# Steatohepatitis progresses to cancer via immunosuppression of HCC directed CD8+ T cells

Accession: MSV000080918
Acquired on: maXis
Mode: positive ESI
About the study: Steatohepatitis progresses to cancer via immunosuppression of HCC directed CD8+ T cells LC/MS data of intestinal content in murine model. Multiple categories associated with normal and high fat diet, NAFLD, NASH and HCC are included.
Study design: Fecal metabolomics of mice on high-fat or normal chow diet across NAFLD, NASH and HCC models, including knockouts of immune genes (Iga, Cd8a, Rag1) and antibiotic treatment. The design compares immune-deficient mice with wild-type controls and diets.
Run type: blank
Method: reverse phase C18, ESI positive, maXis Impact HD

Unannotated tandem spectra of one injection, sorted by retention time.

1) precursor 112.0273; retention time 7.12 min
112.0278|100 88.0034|27 100.0131|26 99.0176|21 97.0080|12 110.0070|12 98.9850|12 90.9474|11 79.0157|8 106.0114|5

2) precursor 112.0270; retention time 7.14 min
112.0266|100 98.0164|11 109.0201|10 88.0036|9 88.0232|9 89.0025|8 99.0070|8 100.0221|8 107.0231|7 84.0158|7 97.0064|6 110.0294|6

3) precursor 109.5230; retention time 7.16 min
87.0020|100 88.0083|49 82.9938|38 77.9946|37 105.0157|32 97.0072|24 99.0086|14

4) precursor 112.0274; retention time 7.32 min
112.0272|100 98.0172|51 93.0195|24 99.0124|21 107.0241|16 97.0286|14 88.0073|13 98.1226|13 106.0147|13 109.0345|11 92.0040|10 97.0019|10 100.9907|9 89.0012|6

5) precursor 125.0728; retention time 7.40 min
84.9589|100 80.0481|59 123.0565|35 125.0710|31

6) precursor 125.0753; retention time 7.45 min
84.9575|100 84.0127|37 122.0407|31

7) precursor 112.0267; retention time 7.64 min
112.0285|100 97.0274|59 90.0107|39 88.9495|37 98.0198|36 106.0098|31 93.0190|30 100.9913|28 98.9843|27 99.9481|26 89.0008|25 98.9959|25 100.0140|25 97.9980|23 101.0170|14

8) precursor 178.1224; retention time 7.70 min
178.1251|100 119.0465|16 131.0009|10 147.0250|10 168.0305|8 149.0132|7 101.9471|7 135.9555|5

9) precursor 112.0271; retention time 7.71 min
112.0277|100 84.0143|36 101.0104|32 97.0121|28 109.0148|28 93.0207|21 99.0219|17 88.0037|17 98.0060|15 100.0219|14 89.0003|12

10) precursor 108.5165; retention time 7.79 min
96.0092|100 87.0010|90 98.0141|58 95.0120|37 105.0316|36

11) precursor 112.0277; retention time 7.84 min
112.0274|100 88.0023|25 98.0078|9 79.0173|8 97.0090|8 99.0222|8 100.0118|7 101.0300|7 84.0123|7 76.0130|7 82.0231|6 101.0044|6 109.0182|6 94.0177|5 107.8974|3

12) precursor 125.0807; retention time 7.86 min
84.9573|100 84.0421|40 84.0093|29 96.0470|27 106.0294|27 85.0834|24 99.0226|24 107.0450|24 115.9677|19 119.0037|18

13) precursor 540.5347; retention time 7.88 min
540.5349|100 537.3457|45 300.2939|36 282.2830|30 538.3491|12 223.0648|11 402.9795|10 517.2093|9 335.9861|9 471.4000|9 178.8672|9 531.3934|9 514.8548|8 510.0085|8 243.9182|7 421.7054|7 463.8569|7 352.9125|7 413.3157|7 416.1104|7 424.8187|7 498.5107|7 96.0077|7 155.0040|7 381.7427|7 321.9047|6 451.2740|6 363.1245|6

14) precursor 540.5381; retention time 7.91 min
540.5372|100 537.3428|48 300.2846|34 282.2811|28 395.4803|14 284.2955|14 353.1053|12 283.2839|11 341.0613|10 498.7110|10 232.8540|9 411.2654|9 443.9443|9 492.5633|9 264.2682|9 314.0628|9 369.1996|9 292.9088|8 499.4921|8 331.1870|8 498.4989|8 198.9701|7 339.2010|7 341.9284|7 492.5075|7 259.1391|7 370.3510|7 488.4879|7

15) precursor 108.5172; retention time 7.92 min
96.0080|100 87.0045|65 86.0064|48 101.0171|33

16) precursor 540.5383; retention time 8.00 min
540.5345|100 300.2906|45 284.3001|12 465.1501|12 264.9558|12 301.2946|11 313.2786|11 283.2764|10 498.5126|10 484.6964|9 538.3633|9 282.2863|9 293.2899|9 335.1950|9 99.9801|8 289.9770|8 498.4760|8 188.9610|8 414.2653|7 460.5474|7 142.0242|7 442.4861|7 234.9875|6 168.9788|6 194.0649|6 223.9300|6 366.9626|6 537.3227|6

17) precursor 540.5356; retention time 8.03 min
540.5363|100 300.2950|80 301.2927|31 486.8309|19 537.3389|15 259.0305|11 247.9430|11 254.2961|11 357.0105|11 282.2810|11 283.2652|11 252.2667|10 337.2026|10 143.1371|10 455.0967|10 182.9587|9 228.9118|9 300.2610|9 305.8579|9 492.5253|9 195.0059|9 239.0590|9 250.9899|9 265.2711|9 268.3068|9 299.2544|9 328.1428|9 449.1761|9

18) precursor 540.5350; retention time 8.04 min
540.5375|100 300.2852|30 282.2817|19 498.4902|19 507.4895|12 453.0750|10 381.4383|9 527.5158|9 284.2952|9 301.3000|8 311.1983|8 376.9708|7 489.0069|7 171.1122|7 365.0963|7 259.0249|7 488.0115|7 350.7604|6 368.1245|6 511.0227|6 523.3458|6 142.0253|6 176.0687|6 256.9066|6 510.5002|6 79.0513|5 328.3147|5 442.1753|5

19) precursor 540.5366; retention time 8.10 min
540.5377|100 300.2927|36 282.2816|28 284.3015|16 220.9044|11 323.9254|11 270.2797|10 498.7649|10 177.1163|10 484.9567|10 377.1136|9 388.7683|9 469.9251|9 150.0161|8 146.9947|8 208.8372|7 390.2766|7 494.6516|7 161.1329|7 339.2336|7 357.0905|7 390.1034|7 159.9706|7 283.2825|7 317.0985|7 386.4742|7 315.9524|6 240.9484|6

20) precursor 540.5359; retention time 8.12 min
540.5348|100 300.2930|30 282.2732|25 301.2909|17 298.9592|9 511.9969|9 467.1636|8 281.0583|8 525.4008|8 537.1697|7 395.2411|7 151.0038|6 363.1219|6 284.2985|6 215.1380|6 300.9359|6 149.1314|5 303.1530|5 161.1299|5 498.4634|5 537.5499|5 262.2616|5 409.7134|5 424.9178|5 135.1153|5 323.2162|5 455.7281|5 535.0962|5

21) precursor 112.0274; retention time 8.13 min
112.0279|100 97.0076|26 88.0054|19 100.0118|19 88.0199|18 93.0223|14 99.0199|13 79.0027|11 83.9971|11 106.0277|11 109.0277|10 84.0115|9 97.0261|9 98.0182|9 100.9992|9 106.0124|9 89.9494|7 108.9327|6 102.9543|4

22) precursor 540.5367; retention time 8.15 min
540.5376|100 300.2904|46 282.2818|24 283.2775|18 284.2920|13 301.2925|10 489.8186|8 356.1292|8 440.0502|8 105.0427|8 368.4500|7 483.2117|7 159.9517|7 284.3239|7 467.2242|7 399.1519|7 409.0276|7 432.7708|7 445.2013|7 519.0091|7 521.5073|7 340.8922|6 363.9072|6 428.1021|6 430.9680|6 142.0307|6 498.2480|6 395.4882|6

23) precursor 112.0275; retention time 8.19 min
112.0276|100 97.0103|36 99.0186|34 75.0073|16 79.9951|15 88.9993|15 79.0161|14 98.0067|13 106.0134|13 93.0055|12 109.0178|11 84.0115|11 107.0219|10 88.0034|9 101.0061|9 100.9442|7

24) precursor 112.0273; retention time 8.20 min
112.0270|100 88.0041|31 88.9995|21 93.0183|19 109.0197|18 97.0088|16 100.0311|15 106.0166|14 78.9977|13 80.0104|12 92.0017|11 100.0125|11 90.0046|11 88.9508|10 99.0210|10 97.9996|10 87.0000|8 74.9337|5 107.0212|5 96.9719|3

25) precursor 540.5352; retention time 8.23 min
540.5392|100 300.2954|35 485.2009|15 283.2835|14 301.2938|14 282.2791|12 319.1634|10 475.1250|9 400.8200|9 184.0812|8 466.8977|8 538.5529|8 262.0186|7 135.1184|7 239.9880|7 285.2512|7 97.0980|7 391.2877|7 187.0349|7 285.2914|7 298.2811|7 409.3001|7 481.3926|7 507.5063|7 154.9440|6 538.2330|6 371.1799|6 208.0504|6

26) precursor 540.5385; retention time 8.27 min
540.5413|100 300.2913|56 282.2826|35 284.2977|25 264.2722|23 283.2862|15 254.2918|15 252.2802|15 301.3000|14 509.9982|14 399.1231|11 323.1041|11 376.4494|11 270.2763|11 251.1828|10 451.0521|10 97.0992|10 262.0029|10 505.5150|10 514.8768|10 410.2224|9 435.8294|9 342.0990|9 537.5527|9 233.0434|9 507.5030|9 317.0782|8 337.2480|8

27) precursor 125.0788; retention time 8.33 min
84.9570|100 116.9755|71 117.0258|69 84.9444|46 115.9647|40

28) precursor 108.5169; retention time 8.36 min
87.0039|100 96.0090|90 77.9963|80 86.0093|68 107.0167|41 90.9046|15

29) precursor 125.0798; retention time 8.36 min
115.9618|100 108.0450|48 103.9460|44 84.9565|31

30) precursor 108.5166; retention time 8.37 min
87.0032|100 98.0135|62

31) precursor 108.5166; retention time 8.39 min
98.5102|100 87.0018|35 77.9946|10 89.5033|9 100.0135|9 97.5166|7 97.6184|6

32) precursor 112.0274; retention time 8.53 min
97.0107|100 112.0304|94 100.0141|65 109.0189|52 88.0037|35 99.0231|32 84.0143|31 98.0046|25 93.0197|25 107.0191|23 98.9731|22 81.0087|18 101.0162|16

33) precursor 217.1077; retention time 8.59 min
217.1039|100 179.0589|20 133.9248|18 195.0228|15 181.0694|15 152.8961|13 193.1339|13 177.0020|11 195.0040|11 176.8647|9 207.1309|9 131.0009|8 173.9578|8 134.8882|8

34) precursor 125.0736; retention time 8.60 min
125.0713|100 84.9601|65 117.0238|40 115.9781|38 82.0634|37 98.0161|33 120.9706|23

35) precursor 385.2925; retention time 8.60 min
385.2925|100 130.9996|11 295.9552|11 365.3257|10 117.0035|10 298.9395|10 383.2825|9 134.9735|9 283.2659|9 249.0334|9 276.1666|9 321.0042|9 363.0364|9 260.0278|8 303.1655|8 331.8253|8 186.9417|8 367.0046|8 267.0188|8 354.0540|8 153.1024|7 337.9854|7 363.2557|7 314.2119|7 347.2413|7 315.9622|7 266.9579|6 339.1196|6

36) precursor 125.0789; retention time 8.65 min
84.0774|100 84.0374|79

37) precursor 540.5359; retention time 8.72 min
540.5368|100 300.2917|34 340.3250|13 282.2784|13 301.2944|10 283.2682|5 254.2861|5 264.2709|4 123.1206|4 169.0676|4 498.4875|3 537.3422|3 142.0280|3 193.1587|3 252.2625|3 507.9909|3 342.3218|3 419.2283|3 491.1451|3 184.1202|3 538.3505|3 284.2944|3 341.3281|3 443.6871|3 300.2468|3 315.0610|3 391.6834|3 271.2866|2

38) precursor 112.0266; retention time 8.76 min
112.0261|100 106.0149|71 88.0052|65 109.0196|57 97.0093|45 107.0229|43 110.0150|43 98.0015|33 100.0139|28 93.0183|28 88.0192|25 103.0250|25 90.1102|23 84.0129|22 78.9943|20 88.9987|18 101.0083|18

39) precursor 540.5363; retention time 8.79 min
540.5356|100 300.2901|36 282.2825|14 284.2995|9 252.2673|5 211.2120|4 323.2762|4 265.2689|4 270.2857|4 285.2507|4 311.1892|4 300.2145|3 499.1619|3 522.5091|3 538.3555|3 277.9677|3 121.1025|3 465.6913|3 142.0275|3 301.2960|3 537.8942|3 408.2154|2 482.9029|2 142.9407|2 383.2182|2 119.0680|2 184.0746|2 285.2988|2

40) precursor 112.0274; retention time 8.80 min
97.0098|100 98.0077|94 112.0251|72 88.0053|71 89.0003|50 100.0124|34 106.0145|28 93.0231|26 109.0187|11 109.0376|10

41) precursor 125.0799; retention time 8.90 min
81.0121|100 115.0045|72 84.9616|70 85.9587|62 102.9829|62

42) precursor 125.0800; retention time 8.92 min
125.0782|100 115.9617|25 95.0290|22 84.9657|13

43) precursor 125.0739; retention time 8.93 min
98.0600|100 120.9587|74 83.0824|71 97.1011|60 102.9441|55 102.9693|52 115.9651|45 118.9655|45

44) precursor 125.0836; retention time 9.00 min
84.9571|100 80.0464|61 116.9716|56 97.0702|53

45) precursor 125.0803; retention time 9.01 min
115.9716|100 82.9783|73 112.9418|71 107.0552|41

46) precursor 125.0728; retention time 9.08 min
125.0696|100 84.9590|35 107.0555|17 80.0461|14 116.9699|13 115.9582|11

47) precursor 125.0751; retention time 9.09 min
84.9574|100 80.0495|41 117.9578|29 111.9414|15

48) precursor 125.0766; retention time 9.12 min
125.0756|100 84.9571|30 115.9691|23

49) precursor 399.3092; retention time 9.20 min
399.3091|100 355.2706|10 346.3833|7 194.1415|6 236.9614|6 161.1426|5 338.9113|5 152.9766|5 341.1993|5 162.0361|5 391.2267|5 334.9494|4 83.0858|4 197.0189|4 268.1006|4 388.7791|4 382.3097|4 158.0207|4 397.3315|4 95.0854|3 131.0998|3 245.9639|3 345.9408|3 359.2566|3 397.4523|3 264.1491|3 361.1576|2 364.1430|2

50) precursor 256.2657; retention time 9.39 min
256.2678|100 102.0085|10 210.1246|9 251.0638|9 131.0026|8 204.0146|8 184.9946|7 192.9013|6 246.1433|6 228.8682|6 209.9852|5 173.9714|5 203.0437|4 213.2434|4

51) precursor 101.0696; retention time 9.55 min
101.0714|100 79.0174|12 88.0206|11 97.0066|10 84.9955|8
